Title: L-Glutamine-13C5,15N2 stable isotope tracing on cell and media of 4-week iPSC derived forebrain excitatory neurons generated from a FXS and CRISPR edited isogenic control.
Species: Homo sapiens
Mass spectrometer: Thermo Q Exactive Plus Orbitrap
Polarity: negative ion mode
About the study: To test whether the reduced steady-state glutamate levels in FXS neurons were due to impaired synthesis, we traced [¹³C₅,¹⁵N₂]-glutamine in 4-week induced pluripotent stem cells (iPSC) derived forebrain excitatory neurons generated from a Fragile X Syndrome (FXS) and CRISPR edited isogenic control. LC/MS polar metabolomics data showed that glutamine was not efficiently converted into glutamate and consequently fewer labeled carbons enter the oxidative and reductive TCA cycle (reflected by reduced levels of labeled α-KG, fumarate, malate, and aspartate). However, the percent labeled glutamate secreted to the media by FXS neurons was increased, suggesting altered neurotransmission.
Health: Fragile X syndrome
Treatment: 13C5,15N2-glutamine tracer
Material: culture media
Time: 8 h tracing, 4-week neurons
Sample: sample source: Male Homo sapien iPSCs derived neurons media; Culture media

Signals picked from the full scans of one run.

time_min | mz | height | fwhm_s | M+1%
0.13 | 107.037 | 1.7e5 | 6 | -
0.16 | 107.024 | 1.3e6 | 9 | -
0.28 | 117.019 | 2.8e5 | 6 | -
0.30 | 74.023 | 5.3e5 | 41 | -
0.30 | 121.029 | 3.0e5 | 13 | -
0.35 | 117.019 | 2.8e5 | 6 | -
0.37 | 136.051 | 1.3e6 | 17 | -
0.37 | 99.019 | 9.2e5 | 35 | -
0.37 | 98.024 | 7.2e5 | 31 | -
0.37 | 114.019 | 4.7e5 | 28 | -
0.47 | 121.029 | 3.0e5 | 55 | -
0.47 | 131.043 | 1.6e5 | 17 | -
0.50 | 123.055 | 1.2e6 | 29 | -
0.50 | 225.089 | 4.2e5 | 4 | 12
0.50 | 228.089 | 3.0e5 | 6 | -
0.50 | 239.105 | 2.6e5 | 4 | 18
0.50 | 237.089 | 2.4e5 | 6 | -
0.50 | 230.105 | 2.2e5 | 4 | -
0.50 | 242.105 | 1.9e5 | 6 | -
0.50 | 226.073 | 1.8e5 | 4 | -
0.50 | 255.100 | 1.8e5 | 6 | -
0.50 | 251.105 | 1.6e5 | 4 | -
0.59 | 100.998 | 3.4e5 | 13 | -
0.59 | 117.020 | 2.9e5 | 6 | -
0.62 | 136.051 | 1.2e6 | 12 | -
0.62 | 107.024 | 8.6e5 | 22 | -
0.62 | 86.023 | 6.6e5 | 29 | -
0.62 | 143.035 | 1.8e5 | 13 | -
0.71 | 117.020 | 2.7e5 | 7 | -
0.71 | 143.035 | 1.6e5 | 6 | -
0.83 | 166.054 | 9.9e5 | 52 | -
0.98 | 136.051 | 2.7e5 | 9 | -
1.10 | 130.040 | 1.3e6 | 7 | -
1.10 | 225.089 | 2.9e5 | 3 | -
1.10 | 228.089 | 2.3e5 | 3 | -
1.10 | 117.019 | 2.3e5 | 6 | -
1.10 | 239.105 | 1.6e5 | 4 | 5
1.13 | 114.019 | 4.1e5 | 13 | -
1.17 | 136.051 | 8.1e5 | 7 | -
1.17 | 213.089 | 4.1e5 | 10 | -
